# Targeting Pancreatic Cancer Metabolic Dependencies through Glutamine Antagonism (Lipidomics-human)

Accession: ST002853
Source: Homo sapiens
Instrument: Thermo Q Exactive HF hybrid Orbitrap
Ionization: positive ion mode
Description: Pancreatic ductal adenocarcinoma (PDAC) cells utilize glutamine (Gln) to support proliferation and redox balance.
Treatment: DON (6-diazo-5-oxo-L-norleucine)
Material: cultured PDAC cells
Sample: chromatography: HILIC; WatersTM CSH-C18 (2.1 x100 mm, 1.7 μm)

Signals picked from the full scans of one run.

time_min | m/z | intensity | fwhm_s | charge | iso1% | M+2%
2.46 | 270.196 | 1.6e5 | 14 | - | - | -
2.46 | 702.542 | 1.0e5 | 35 | 1 | 41 | -
2.46 | 520.508 | 1.0e5 | 17 | - | - | -
2.46 | 834.598 | 8.8e4 | 14 | - | - | -
2.46 | 260.688 | 8.4e4 | 12 | - | - | -
2.46 | 704.557 | 8.4e4 | 16 | - | - | -
2.46 | 500.394 | 5.5e4 | 9 | - | - | -
2.49 | 71.086 | 1.8e5 | 18 | - | - | -
2.49 | 742.574 | 1.7e5 | 19 | - | - | -
2.49 | 774.601 | 1.6e5 | 23 | 1 | 60 | -
2.49 | 98.985 | 1.6e5 | 40 | - | - | -
2.49 | 272.688 | 1.5e5 | 21 | - | - | -
2.49 | 822.635 | 1.5e5 | 16 | - | - | -
2.49 | 451.389 | 1.5e5 | 23 | - | - | -
2.49 | 800.651 | 1.4e5 | 29 | 1 | 53 | -
2.49 | 544.368 | 1.4e5 | 18 | - | - | -
2.49 | 465.441 | 1.3e5 | 18 | - | - | -
2.49 | 339.232 | 1.3e5 | 26 | - | - | -
2.49 | 496.378 | 1.3e5 | 16 | - | - | -
2.49 | 766.574 | 1.2e5 | 18 | - | - | -
2.49 | 540.462 | 1.2e5 | 16 | - | - | -
2.49 | 811.668 | 1.1e5 | 30 | - | - | -
2.49 | 371.101 | 1.1e5 | 16 | - | - | -
2.49 | 354.242 | 1.1e5 | 18 | - | - | -
2.49 | 750.543 | 9.8e4 | 29 | 1 | 64 | -
2.49 | 441.788 | 8.7e4 | 10 | - | - | -
2.49 | 730.573 | 8.7e4 | 14 | - | - | -
2.49 | 818.605 | 8.1e4 | 19 | - | - | -
2.49 | 568.493 | 8.0e4 | 14 | - | - | -
2.49 | 832.583 | 7.8e4 | 16 | - | - | -
2.49 | 732.199 | 6.9e4 | 14 | - | - | -
2.49 | 760.211 | 6.7e4 | 9 | - | - | -
2.49 | 576.506 | 6.5e4 | 13 | - | - | -
2.52 | 71.086 | 1.7e5 | 19 | - | - | -
2.52 | 419.315 | 1.7e5 | 14 | - | - | -
2.52 | 402.336 | 1.5e5 | 20 | - | - | -
2.52 | 720.552 | 1.4e5 | 16 | 1 | 45 | -
2.52 | 806.569 | 1.3e5 | 18 | 1 | 45 | -
2.52 | 399.358 | 1.3e5 | 15 | - | - | -
2.52 | 724.527 | 1.3e5 | 31 | - | - | -
2.52 | 340.357 | 1.2e5 | 21 | - | - | -
2.52 | 780.552 | 1.2e5 | 29 | - | - | -
2.52 | 426.299 | 1.1e5 | 18 | - | - | -
2.52 | 350.206 | 1.1e5 | 11 | - | - | -
2.52 | 506.253 | 1.1e5 | 16 | - | - | -
2.52 | 468.441 | 1.1e5 | 16 | - | - | -
2.52 | 295.195 | 1.0e5 | 11 | - | - | -
2.52 | 445.320 | 1.0e5 | 14 | - | - | -
2.52 | 393.297 | 9.4e4 | 14 | - | - | -
2.52 | 748.527 | 8.9e4 | 24 | - | - | -
2.52 | 273.190 | 8.9e4 | 11 | - | - | -
2.52 | 357.300 | 8.4e4 | 9 | - | - | -
2.52 | 359.248 | 8.3e4 | 18 | - | - | -
2.52 | 375.310 | 8.0e4 | 14 | - | - | -
2.52 | 821.623 | 7.9e4 | 16 | - | - | -
2.55 | 812.616 | 2.0e5 | 19 | 1 | 54 | -
2.55 | 177.127 | 1.9e5 | 25 | - | - | -
2.55 | 387.310 | 1.7e5 | 18 | - | - | -
2.55 | 565.315 | 1.4e5 | 15 | - | - | -
2.55 | 369.300 | 1.3e5 | 16 | - | - | -
2.55 | 399.251 | 1.3e5 | 19 | - | - | -
2.55 | 194.143 | 1.2e5 | 18 | - | - | -
2.55 | 334.310 | 1.0e5 | 14 | - | - | -
2.55 | 800.616 | 1.0e5 | 22 | - | - | -
2.55 | 752.560 | 9.7e4 | 16 | - | - | -
2.55 | 77.770 | 9.0e4 | 31 | - | - | -
2.55 | 397.342 | 8.2e4 | 11 | - | - | -
2.55 | 824.651 | 7.9e4 | 16 | - | - | -
2.55 | 691.508 | 7.7e4 | 19 | - | - | -
2.55 | 742.537 | 7.7e4 | 16 | - | - | -
2.55 | 732.914 | 7.5e4 | 14 | - | - | -
2.55 | 728.557 | 7.4e4 | 11 | - | - | -
2.55 | 77.759 | 7.0e4 | 12 | - | - | -
2.55 | 616.462 | 6.4e4 | 9 | - | - | -
2.55 | 760.964 | 6.2e4 | 16 | - | - | -
2.55 | 740.522 | 5.8e4 | 14 | - | - | -
2.57 | 809.587 | 1.9e5 | 26 | - | - | -
2.57 | 214.159 | 1.8e5 | 25 | - | - | -
2.57 | 382.310 | 1.5e5 | 20 | - | - | -
2.57 | 384.771 | 1.4e5 | 16 | 2 | 59 | -
2.57 | 362.160 | 1.2e5 | 12 | - | - | -
2.57 | 283.161 | 1.0e5 | 21 | - | - | -
2.57 | 386.342 | 9.6e4 | 18 | - | - | -
2.57 | 368.153 | 9.5e4 | 24 | - | - | -
2.57 | 328.429 | 7.2e4 | 20 | - | - | -
2.57 | 159.104 | 6.8e4 | 12 | - | - | -
2.57 | 121.506 | 5.8e4 | 16 | - | - | -
2.61 | 346.274 | 1.8e5 | 18 | - | - | -
2.61 | 279.159 | 1.8e5 | 19 | - | - | -
2.61 | 125.000 | 1.7e5 | 33 | - | - | -
2.61 | 446.316 | 1.6e5 | 21 | - | - | -
2.61 | 264.672 | 1.6e5 | 30 | - | - | -
2.61 | 121.533 | 1.5e5 | 30 | - | - | -
2.61 | 813.683 | 1.5e5 | 40 | - | - | -
2.61 | 429.289 | 1.4e5 | 23 | - | - | -
2.61 | 297.082 | 1.4e5 | 15 | - | - | -
2.61 | 121.444 | 1.3e5 | 23 | - | - | -
2.61 | 324.289 | 1.2e5 | 26 | - | - | -
2.61 | 442.295 | 1.1e5 | 12 | - | - | -
2.61 | 466.175 | 1.1e5 | 11 | - | - | -
2.61 | 550.232 | 1.1e5 | 14 | - | - | -
2.61 | 705.590 | 1.1e5 | 35 | - | - | -
2.61 | 376.321 | 1.0e5 | 12 | - | - | -
2.61 | 768.553 | 1.0e5 | 21 | - | - | -
2.61 | 338.230 | 9.7e4 | 21 | - | - | -
2.61 | 440.358 | 9.6e4 | 16 | - | - | -
2.61 | 793.593 | 9.5e4 | 21 | - | - | -
2.61 | 175.125 | 8.8e4 | 11 | - | - | -
2.61 | 449.148 | 8.6e4 | 11 | - | - | -
2.61 | 313.236 | 8.3e4 | 10 | - | - | -
2.61 | 558.421 | 7.8e4 | 14 | - | - | -
2.61 | 77.753 | 7.7e4 | 23 | - | - | -
2.61 | 321.315 | 6.4e4 | 14 | - | - | -
2.63 | 307.190 | 2.0e5 | 17 | - | - | -
2.63 | 358.310 | 1.6e5 | 21 | - | - | -
2.63 | 322.273 | 1.5e5 | 17 | - | - | -
2.63 | 352.263 | 1.4e5 | 16 | - | - | -
2.63 | 278.213 | 1.4e5 | 21 | - | - | -
2.63 | 766.537 | 1.4e5 | 31 | - | - | -
2.63 | 690.507 | 1.2e5 | 36 | - | - | -
2.63 | 342.300 | 1.1e5 | 24 | - | - | -
2.63 | 312.232 | 1.1e5 | 24 | - | - | -
2.63 | 254.248 | 1.1e5 | 19 | - | - | -
2.63 | 343.295 | 1.0e5 | 11 | - | - | -
2.63 | 364.284 | 9.5e4 | 14 | - | - | -
2.63 | 361.227 | 9.4e4 | 20 | - | - | -
2.63 | 337.329 | 9.3e4 | 14 | - | - | -
2.63 | 317.305 | 7.9e4 | 22 | - | - | -
2.63 | 674.510 | 6.1e4 | 24 | - | - | -
2.67 | 296.295 | 2.0e5 | 19 | - | - | -
2.67 | 345.232 | 2.0e5 | 19 | - | - | -
2.67 | 121.533 | 2.0e5 | 26 | - | - | -
2.67 | 277.180 | 1.8e5 | 17 | - | - | -
2.67 | 144.081 | 1.8e5 | 24 | - | - | -
2.67 | 336.232 | 1.6e5 | 17 | - | - | -
2.67 | 349.227 | 1.4e5 | 19 | - | - | -
2.67 | 149.056 | 1.2e5 | 21 | - | - | -
2.67 | 297.242 | 1.1e5 | 19 | - | - | -
2.67 | 263.237 | 1.1e5 | 10 | - | - | -
2.67 | 337.216 | 1.1e5 | 30 | - | - | -
2.67 | 77.719 | 1.0e5 | 17 | - | - | -
2.67 | 271.226 | 9.6e4 | 9 | - | - | -
2.67 | 356.352 | 9.4e4 | 17 | - | - | -
2.67 | 253.216 | 9.2e4 | 10 | - | - | -
2.67 | 328.214 | 9.1e4 | 19 | - | - | -
2.67 | 295.190 | 8.9e4 | 9 | - | - | -
2.67 | 421.317 | 8.8e4 | 14 | - | - | -
2.67 | 396.331 | 7.6e4 | 16 | - | - | -
2.67 | 486.139 | 7.4e4 | 33 | - | - | -
2.67 | 121.523 | 7.4e4 | 23 | - | - | -
2.69 | 508.179 | 2.0e5 | 19 | - | - | -
2.69 | 701.558 | 2.0e5 | 27 | 1 | 36 | -
2.69 | 485.965 | 1.8e5 | 21 | - | - | -
2.69 | 158.096 | 1.6e5 | 28 | - | - | -
2.69 | 399.227 | 1.6e5 | 19 | - | - | -
2.69 | 500.379 | 1.5e5 | 17 | - | - | -
2.69 | 292.263 | 1.4e5 | 16 | - | - | -
2.69 | 203.107 | 1.4e5 | 17 | - | - | -
2.69 | 239.128 | 1.3e5 | 15 | - | - | -
2.69 | 331.108 | 1.3e5 | 17 | - | - | -
2.69 | 95.086 | 1.2e5 | 33 | - | - | -
2.69 | 161.096 | 1.2e5 | 20 | - | - | -
2.69 | 341.316 | 1.1e5 | 23 | - | - | -
2.69 | 157.170 | 1.1e5 | 68 | - | - | -
2.69 | 177.012 | 9.6e4 | 10 | - | - | -
2.69 | 379.238 | 8.9e4 | 10 | - | - | -
2.69 | 165.055 | 8.7e4 | 10 | - | - | -
2.69 | 321.145 | 8.6e4 | 9 | - | - | -
2.69 | 404.061 | 8.3e4 | 12 | - | - | -
2.69 | 121.423 | 7.9e4 | 39 | - | - | -
2.69 | 228.232 | 7.9e4 | 24 | - | - | -
2.69 | 77.787 | 6.7e4 | 19 | - | - | -
2.69 | 293.211 | 6.6e4 | 13 | - | - | -
2.69 | 105.051 | 6.2e4 | 9 | - | - | -
2.72 | 430.285 | 1.9e5 | 22 | - | - | -
2.72 | 326.211 | 1.8e5 | 17 | - | - | -
2.72 | 200.118 | 1.8e5 | 21 | - | - | -
2.72 | 384.243 | 1.7e5 | 21 | - | - | -
2.72 | 300.385 | 1.5e5 | 24 | - | - | -
2.72 | 191.143 | 1.5e5 | 19 | - | - | -
2.72 | 394.147 | 1.4e5 | 27 | - | - | -
2.72 | 195.065 | 1.4e5 | 12 | - | - | -
2.72 | 359.211 | 1.4e5 | 22 | - | - | -
2.72 | 354.993 | 1.3e5 | 22 | - | - | -
2.72 | 281.247 | 1.3e5 | 16 | - | - | -
2.72 | 460.269 | 1.2e5 | 20 | - | - | -
2.72 | 375.242 | 1.2e5 | 21 | - | - | -
2.72 | 754.536 | 1.2e5 | 34 | - | - | -
2.72 | 355.368 | 1.1e5 | 20 | - | - | -
2.72 | 314.269 | 1.0e5 | 17 | - | - | -
2.72 | 199.966 | 9.7e4 | 28 | - | - | -
2.72 | 675.542 | 9.6e4 | 27 | - | - | -
2.72 | 380.116 | 9.4e4 | 22 | - | - | -
2.72 | 311.164 | 9.3e4 | 10 | - | - | -
2.72 | 345.196 | 8.9e4 | 21 | - | - | -
2.72 | 343.198 | 7.5e4 | 16 | - | - | -
2.72 | 111.092 | 7.0e4 | 27 | - | - | -
2.72 | 352.305 | 6.0e4 | 12 | - | - | -
2.75 | 367.269 | 2.0e5 | 14 | - | - | -
2.75 | 355.216 | 2.0e5 | 17 | - | - | -
